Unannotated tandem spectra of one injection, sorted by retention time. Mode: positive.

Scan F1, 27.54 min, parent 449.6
433.5 59
431.1 66
407.2 46
405.2 74
402.2 62
396.3 82
395.3 103
391.3 48
383.2 60
382.3 150
381.3 632
380.0 68
360.4 83
358.4 60
339.2 143
338.3 292
337.3 999
237.2 47

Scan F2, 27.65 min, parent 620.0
609.9 376
602.8 280
601.5 999
590.4 340
589.4 329
587.6 466
583.3 504
582.5 273
575.5 342
573.4 626
563.4 876
561.5 307
560.5 295
553.4 267
550.9 307
449.5 400
364.7 347
301.8 353

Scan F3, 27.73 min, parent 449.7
433.3 100
431.3 154
404.3 72
403.2 98
395.3 125
393.3 73
383.2 62
382.3 157
381.3 400
379.9 103
363.1 61
360.5 86
359.2 77
339.3 171
338.3 309
337.5 80
337.3 999
259.1 89

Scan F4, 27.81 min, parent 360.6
344.3 139
342.1 83
338.1 200
329.1 285
314.1 138
301.3 211
293.0 138
291.3 259
290.3 94
283.3 999
282.3 147
263.4 155
261.4 82
261.1 130
260.4 89
259.1 250
253.5 104
208.1 116

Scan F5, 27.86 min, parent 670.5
657.0 155
652.0 241
651.8 448
650.8 999
648.9 174
648.5 142
642.2 133
640.6 168
639.5 136
629.2 161
627.4 412
626.4 397
625.4 868
500.8 214
485.2 143
332.3 227
311.4 242
283.4 216

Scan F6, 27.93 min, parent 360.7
341.2 332
339.8 279
329.2 270
313.3 124
303.1 293
299.3 176
284.3 110
283.5 130
283.2 999
275.6 195
263.5 157
261.2 125
259.0 221
250.3 364
249.1 185
247.1 153
208.3 307
207.3 273

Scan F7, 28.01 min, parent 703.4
694.1 285
689.3 591
687.5 460
686.7 759
684.7 381
683.7 457
683.2 284
673.5 235
671.5 548
670.1 590
669.5 499
659.5 665
658.4 232
641.6 333
635.5 363
633.5 847
619.6 999
449.3 298

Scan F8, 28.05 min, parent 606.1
603.5 216
596.4 415
589.8 806
588.3 348
584.1 465
573.9 226
572.4 283
536.0 340
493.7 367
363.4 409
350.3 329
349.2 999
336.4 299
335.3 964
327.4 492
321.4 867
313.5 307
299.3 378

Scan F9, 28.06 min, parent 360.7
343.3 175
342.2 101
341.4 157
341.1 237
336.4 125
293.1 190
291.1 196
284.0 162
283.2 999
276.9 163
269.3 136
263.2 228
261.1 202
259.0 223
248.0 134
235.1 114
212.1 96
207.2 115

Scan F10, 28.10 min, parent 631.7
629.6 366
619.5 331
614.6 368
613.5 492
612.5 403
610.2 489
609.4 770
587.4 665
585.5 717
571.5 444
563.5 553
562.4 999
561.5 878
545.3 753
509.8 489
361.3 713
339.2 518
293.2 423

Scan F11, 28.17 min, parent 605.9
603.4 658
590.0 654
587.7 490
585.6 889
559.4 482
545.4 480
541.8 399
537.4 501
535.4 553
516.4 393
491.4 452
350.3 549
349.3 547
335.3 999
327.4 408
321.2 623
313.3 533
299.3 413

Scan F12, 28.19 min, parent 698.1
684.3 44
680.7 52
675.1 35
668.4 30
657.4 33
631.6 142
529.3 59
521.6 36
361.4 208
360.6 61
360.4 999
359.4 33
311.2 35

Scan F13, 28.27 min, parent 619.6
617.5 999
603.4 504
601.6 544
599.7 247
584.2 265
576.5 264
575.4 233
574.4 323
573.4 404
551.4 193
549.4 562
507.0 201
505.4 222
503.4 245
484.5 217
449.3 195
437.3 256
389.2 191

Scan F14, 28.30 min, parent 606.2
604.5 607
603.4 332
585.9 241
569.3 303
537.4 342
536.4 487
492.0 418
456.0 368
350.4 262
349.4 731
335.3 999
327.3 758
321.3 530
314.3 364
313.4 373
311.3 244
299.3 544
267.3 420

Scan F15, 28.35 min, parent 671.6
670.1 121
669.5 999
660.5 53
653.9 67
652.8 58
651.7 161
649.1 134
645.4 48
628.3 61
627.3 148
626.4 90
625.4 71
611.5 64
605.8 63
605.6 668
517.4 46
485.3 54
360.4 55

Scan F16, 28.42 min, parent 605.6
603.4 999
588.1 422
585.6 405
568.4 329
559.4 288
557.4 346
545.4 559
539.4 330
538.4 356
537.4 912
536.4 362
535.5 599
515.4 333
363.4 372
349.2 848
335.3 510
321.3 424
313.3 661

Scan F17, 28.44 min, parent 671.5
669.5 782
663.6 51
656.9 98
654.5 76
653.6 67
651.7 92
647.9 51
642.9 63
641.0 69
639.0 56
626.4 100
605.5 999
601.3 49
596.9 85
413.1 50
374.5 50
360.3 124
311.5 60

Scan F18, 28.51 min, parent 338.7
322.3 171
321.6 139
321.3 999
304.7 46
304.4 205
303.6 131
303.4 901
268.3 64
254.4 45
247.3 31
240.4 42
233.4 33
219.4 43
207.3 35
191.4 42
163.4 48
149.5 50
135.4 32

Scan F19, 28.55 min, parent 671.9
670.0 256
669.5 915
659.9 51
653.6 118
652.7 82
651.7 139
650.1 42
648.7 86
639.1 58
628.2 46
627.4 42
625.6 48
605.5 999
603.4 43
597.1 47
543.5 61
415.8 55
399.2 58

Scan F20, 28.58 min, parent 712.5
695.4 125
694.5 128
693.5 288
539.4 196
538.4 147
537.4 621
528.4 73
527.4 334
526.4 267
525.4 999
471.3 62
438.2 69
437.2 72
403.3 85
401.3 105
335.2 121
333.2 85
302.1 106

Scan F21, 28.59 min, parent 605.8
603.4 422
587.5 215
585.3 130
575.4 175
560.3 138
559.3 135
558.6 230
545.4 152
538.4 460
537.4 999
536.1 128
535.5 127
495.3 121
414.9 123
349.3 277
335.3 315
321.3 181
267.2 139

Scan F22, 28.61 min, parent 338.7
322.4 196
321.7 49
321.4 999
304.4 183
303.7 56
303.4 897
282.4 43
254.4 44
247.5 43
240.4 40
233.4 38
219.4 36
212.3 32
205.4 39
177.4 33
163.4 56
149.4 44
135.5 46

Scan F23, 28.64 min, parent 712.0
695.5 108
694.5 123
693.4 208
539.4 149
538.4 145
537.4 406
528.4 113
527.4 223
526.4 186
525.4 999
506.2 86
471.3 122
469.3 84
439.1 97
401.2 128
335.3 123
333.2 109
302.1 99

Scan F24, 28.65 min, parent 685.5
666.7 43
647.5 88
643.3 81
642.4 321
641.7 36
641.4 999
619.6 33
611.3 71
569.3 36
485.3 109

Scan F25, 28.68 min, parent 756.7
754.8 107
742.2 60
739.7 46
737.8 57
731.9 72
722.6 71
709.9 49
699.9 45
689.6 91
687.5 260
686.5 174
673.6 145
672.5 421
671.8 68
671.6 999
669.6 54
657.9 45
619.6 92

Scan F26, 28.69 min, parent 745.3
729.6 50
727.3 57
726.6 100
725.6 139
709.5 71
708.5 132
707.6 999
706.6 404
690.5 88
689.6 201
688.6 88
686.5 86
685.5 131
684.5 95
648.5 93
647.4 181
558.4 52
557.5 57

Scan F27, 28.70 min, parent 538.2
519.8 143
518.4 202
515.9 117
512.8 119
511.5 148
469.3 226
451.3 113
425.8 140
425.0 185
370.4 170
369.3 999
333.2 209
331.2 155
282.4 192
281.2 549
267.1 118
255.1 115
200.3 135

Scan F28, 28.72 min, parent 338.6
322.4 151
321.7 78
321.4 999
304.4 219
303.7 75
303.4 939
282.4 48
268.3 57
254.3 51
240.4 55
233.4 58
226.4 43
207.4 39
205.4 45
191.4 48
177.4 52
149.5 44
135.6 41

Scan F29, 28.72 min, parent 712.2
694.5 137
693.5 316
539.4 223
538.3 146
537.4 488
528.4 75
527.4 241
526.4 269
525.4 999
471.4 89
469.4 72
437.2 101
403.3 84
401.3 156
335.2 107
304.1 81
302.1 110
267.2 73

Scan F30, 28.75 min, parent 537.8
518.4 250
517.4 169
497.3 167
474.3 159
469.4 134
460.3 88
425.1 103
424.2 110
370.3 115
369.3 999
360.3 161
331.2 89
321.3 92
299.3 178
282.4 130
281.3 716
267.1 108
200.2 137

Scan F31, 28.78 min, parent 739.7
737.6 89
672.8 52
672.5 450
671.8 128
671.6 999

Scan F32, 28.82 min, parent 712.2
695.4 110
694.5 102
693.5 467
539.4 257
538.4 187
537.4 484
528.4 97
527.4 380
526.4 359
525.4 999
469.3 116
439.2 90
438.2 106
403.2 117
401.3 146
335.3 107
333.2 138
302.1 153

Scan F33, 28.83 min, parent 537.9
519.7 92
519.3 120
511.4 193
510.7 99
471.3 103
470.2 93
401.2 119
399.1 107
371.3 95
370.2 94
369.3 999
360.3 113
335.1 110
333.1 123
331.3 101
281.4 189
268.4 151
264.3 107

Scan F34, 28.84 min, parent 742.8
724.6 135
708.6 55
707.6 319
706.9 59
706.6 937
689.6 103
688.6 170
684.5 63
683.5 140
674.6 84
673.6 386
672.8 109
672.6 999
648.5 81
647.6 195
605.6 83
556.5 62
520.4 87

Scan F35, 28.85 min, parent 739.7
737.6 67
672.8 47
672.5 542
671.8 153
671.6 999

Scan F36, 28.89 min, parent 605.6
603.4 108
597.9 50
588.3 57
587.6 46
561.5 47
557.4 70
551.4 52
545.4 67
539.4 62
538.4 315
537.8 67
537.5 999
495.3 141
473.4 46
363.3 104
349.3 57
313.3 79
267.1 77

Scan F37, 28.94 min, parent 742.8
725.6 39
724.6 88
708.6 90
707.6 350
706.9 53
706.6 836
689.6 119
688.6 195
684.5 54
683.5 107
674.6 84
673.5 390
672.8 153
672.6 999
648.5 39
647.5 222
556.4 75
520.5 103

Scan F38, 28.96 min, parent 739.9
737.6 69
673.5 57
672.7 64
672.5 541
671.8 183
671.6 999

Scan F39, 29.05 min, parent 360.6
344.1 184
341.3 633
339.1 198
294.5 238
291.0 211
284.2 706
283.4 211
283.2 999
277.6 284
269.1 201
264.0 175
263.1 339
261.1 323
260.5 159
259.1 382
247.1 433
222.6 194
207.3 260

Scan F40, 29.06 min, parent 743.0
725.5 50
724.6 142
708.5 86
707.5 445
706.8 141
706.6 999
689.5 58
688.6 265
684.5 76
683.5 120
674.6 94
673.5 459
672.6 268
648.6 94
647.6 220
629.4 58
556.6 66
520.6 81

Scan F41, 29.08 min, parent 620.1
617.5 290
601.4 204
587.4 222
579.4 494
578.4 429
577.4 637
575.0 192
573.4 330
563.4 358
553.4 999
550.5 502
545.5 297
516.4 194
507.4 402
409.0 242
349.3 609
331.2 227
327.4 474

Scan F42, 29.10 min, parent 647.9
631.6 212
629.4 397
628.8 335
628.2 229
620.1 215
611.3 207
603.5 385
601.5 999
589.5 260
567.4 400
559.9 238
545.4 220
539.4 219
537.5 312
527.5 242
463.4 250
387.3 251
311.2 211

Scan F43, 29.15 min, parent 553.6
551.7 104
315.3 49
314.2 147
313.5 84
313.3 999
299.4 145
298.4 105

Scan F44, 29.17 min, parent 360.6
342.4 130
341.5 417
331.4 212
326.2 164
324.6 558
316.2 144
313.3 169
304.1 137
301.4 189
283.1 999
275.0 232
268.4 221
263.2 304
261.0 220
259.0 177
253.6 180
230.9 183
207.2 504

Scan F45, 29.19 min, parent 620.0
617.3 320
602.5 153
601.4 200
599.4 242
588.2 169
579.3 212
577.4 481
573.4 238
563.4 179
553.5 489
550.5 252
549.5 225
507.3 313
505.4 191
461.4 195
385.0 180
349.3 999
327.3 394

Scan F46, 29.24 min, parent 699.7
697.6 67
689.5 40
688.7 72
682.5 42
681.7 46
680.7 100
657.3 42
648.9 31
632.5 34
631.6 153
626.0 40
361.5 35
361.3 151
360.7 72
360.3 999

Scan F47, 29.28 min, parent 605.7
603.3 55
596.4 42
588.1 50
587.4 94
586.9 57
571.4 76
568.5 39
561.3 45
560.0 42
551.3 64
545.5 59
538.4 304
537.7 118
537.4 999
503.5 41
495.4 131
349.3 52
335.3 78

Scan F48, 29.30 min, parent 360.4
360.8 564
343.3 476
341.2 832
315.0 416
314.4 366
301.2 758
299.1 406
291.1 290
284.1 753
283.3 624
276.0 382
268.4 219
263.1 474
261.1 999
255.3 534
253.4 223
249.9 332
207.3 440

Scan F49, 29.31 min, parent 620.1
617.4 146
603.5 202
601.5 258
599.5 146
579.3 178
578.4 358
577.4 304
573.5 174
563.5 263
553.4 685
551.4 174
534.2 248
507.4 547
499.4 148
389.2 165
349.3 999
328.3 175
327.3 625

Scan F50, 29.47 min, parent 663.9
645.4 162
644.3 546
628.3 61
627.4 56
626.4 219
608.7 51
608.4 223
607.7 38
607.4 999
602.3 40
583.0 40
553.4 37
552.4 287
551.4 996
496.3 141
495.3 330
461.2 72
314.2 106

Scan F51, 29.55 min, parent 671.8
670.0 292
669.5 999
662.8 134
653.6 92
652.3 70
651.7 107
648.5 171
640.9 94
638.9 69
625.9 77
605.6 341
597.0 79
555.0 75
542.4 65
455.3 68
398.3 83
388.8 90
360.4 104

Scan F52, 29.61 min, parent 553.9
551.7 88
417.2 31
315.2 43
314.2 171
313.5 88
313.2 999
299.4 75
298.5 56

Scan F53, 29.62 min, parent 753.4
751.8 704
742.2 81
735.7 152
734.7 415
733.8 317
715.4 71
686.4 280
685.7 138
685.5 999
684.4 455
683.4 60
679.6 57
663.4 266
592.3 86
591.3 166
583.4 66
414.3 69
413.3 122

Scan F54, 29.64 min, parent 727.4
718.4 406
711.6 319
710.0 262
709.3 359
707.4 303
690.6 287
689.5 631
688.5 532
687.5 424
671.6 261
670.9 245
669.6 671
659.3 253
657.7 280
644.4 242
620.5 281
619.5 999
575.4 287

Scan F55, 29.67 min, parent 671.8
670.0 220
669.5 999
652.7 174
651.8 293
648.5 82
643.5 68
630.0 96
627.3 65
624.6 95
619.9 130
605.5 502
562.4 97
558.4 86
545.4 130
528.4 160
487.2 64
388.2 204
309.3 115

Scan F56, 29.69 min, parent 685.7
666.7 43
665.4 102
648.4 79
647.5 288
643.3 45
642.3 291
641.6 97
641.4 999
629.6 35
619.9 53
619.6 599
611.3 47
569.3 31
497.5 33
486.2 41
485.3 101

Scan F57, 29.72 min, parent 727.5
725.7 250
710.4 172
709.4 457
702.9 229
693.4 158
690.7 222
689.6 999
688.5 535
687.6 227
671.5 584
669.5 306
655.0 196
620.6 498
619.6 882
577.0 159
449.4 186
388.5 169
351.8 169

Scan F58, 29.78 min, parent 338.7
322.4 137
321.7 94
321.4 999
304.4 169
303.7 85
303.4 934
282.4 72
268.3 45
254.4 40
240.4 37
237.4 53
233.3 51
212.4 40
191.4 36
177.4 37
163.4 51
149.5 56
135.5 50

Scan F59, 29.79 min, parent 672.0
670.0 510
669.5 999
660.3 118
657.8 134
656.9 180
656.3 93
655.7 168
653.4 94
652.7 95
651.7 91
646.4 104
644.8 121
627.3 95
613.5 123
605.7 349
603.5 89
590.3 92
393.3 141

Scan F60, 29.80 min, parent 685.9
683.5 36
676.9 36
666.7 44
665.4 53
648.5 65
647.5 171
643.3 73
642.4 313
641.7 55
641.3 999
631.0 32
619.6 716
611.3 43
497.5 44
485.2 47

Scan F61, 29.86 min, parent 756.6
754.7 56
746.2 38
737.7 39
722.6 69
719.4 35
713.0 32
688.5 55
687.5 203
686.5 266
673.6 43
672.6 403
671.9 65
671.6 999
669.6 33
620.6 182
619.8 45
619.6 431

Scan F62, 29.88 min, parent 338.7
322.3 163
321.7 84
321.4 999
304.4 188
303.7 60
303.4 918
282.5 35
268.4 41
254.3 35
247.4 39
240.4 59
233.3 32
219.4 43
205.3 45
191.4 37
177.5 46
163.6 31
149.5 37

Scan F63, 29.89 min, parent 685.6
667.4 31
666.7 69
665.5 92
648.5 109
647.5 209
643.3 65
642.3 417
641.4 999
629.4 54
619.6 776
611.3 86
588.0 31
569.3 39
497.3 33
485.3 135

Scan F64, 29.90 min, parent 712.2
694.5 151
693.5 387
540.5 105
539.4 229
538.3 118
537.4 541
527.4 441
526.4 249
525.4 999
469.4 90
438.3 101
437.2 74
403.3 88
401.2 144
335.3 88
333.2 88
321.2 74
302.0 79

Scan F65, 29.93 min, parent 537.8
522.4 147
519.6 102
518.5 165
491.2 82
490.1 99
455.1 80
452.2 116
450.2 87
424.9 190
403.3 82
371.2 92
370.3 111
369.3 999
361.3 79
360.4 214
319.1 84
282.4 98
281.5 308

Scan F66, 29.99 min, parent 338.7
322.3 184
321.7 57
321.4 999
304.3 184
303.7 75
303.4 949
282.4 33
268.4 40
254.3 43
247.4 54
240.4 43
233.4 59
226.4 45
212.3 41
205.5 37
163.5 52
149.4 73
135.5 33

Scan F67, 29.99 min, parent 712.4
695.5 157
694.5 126
693.4 467
539.4 244
538.4 193
537.4 517
528.4 119
527.4 303
526.4 307
525.4 999
507.3 82
469.3 95
437.3 91
401.3 123
335.2 153
333.2 106
302.1 90
267.3 110

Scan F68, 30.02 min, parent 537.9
519.3 148
518.6 154
509.0 149
494.3 306
491.8 151
491.2 252
490.0 120
470.9 129
469.1 129
425.2 208
371.3 171
370.3 212
369.4 171
369.2 999
360.4 184
282.3 284
281.4 239
265.0 122

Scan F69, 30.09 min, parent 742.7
727.0 48
708.7 46
707.6 242
706.8 44
706.6 633
704.6 57
689.6 78
688.6 102
683.5 113
674.6 57
673.6 225
672.8 100
672.6 999
671.6 53
648.6 109
647.6 172
629.6 49
556.5 50

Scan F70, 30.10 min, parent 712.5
695.5 130
694.5 156
693.5 325
539.4 335
538.4 139
537.4 605
528.4 70
527.4 200
526.4 305
525.4 999
439.3 97
437.2 71
403.2 92
401.3 143
335.2 128
333.2 111
304.1 73
302.1 126

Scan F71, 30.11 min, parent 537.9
517.4 149
495.4 166
491.3 155
474.1 302
472.3 130
470.2 163
452.8 217
425.1 174
413.1 164
401.3 236
381.8 129
369.2 908
361.4 154
360.2 260
282.4 473
281.4 999
201.1 148
200.2 193

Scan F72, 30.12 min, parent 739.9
737.6 46
673.5 68
672.8 32
672.5 544
671.8 114
671.6 999

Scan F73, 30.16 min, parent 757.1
755.6 45
754.7 64
739.8 46
730.2 42
722.5 134
721.5 49
718.6 37
689.7 37
688.5 88
687.5 175
673.5 111
672.5 530
671.8 38
671.5 999
621.5 61
620.6 266
619.9 60
619.6 594

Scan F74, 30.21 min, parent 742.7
727.5 42
724.5 67
708.6 39
707.6 246
706.9 38
706.6 644
704.6 67
689.6 91
688.6 140
684.4 54
683.5 77
674.5 42
673.5 271
672.8 80
672.5 999
648.5 74
647.5 130
556.5 77

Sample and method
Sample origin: Actinobacteria
MS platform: amaZon ETD
Preparation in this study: 1 L cultures in IPS-2 medium extracted with EtOAc or BuOH; 100 ug analysed by LC-MS/MS on amaZon ETD ion trap.
Medium: IPS-2
Extract: ethyl acetate
Strain: CNQ027
Method: amaZon ETD ion trap
Dataset: actinomycete CNQ796, CNQ027, CNP993, CNP994, CNT335, CNX449, CNX657 extracts
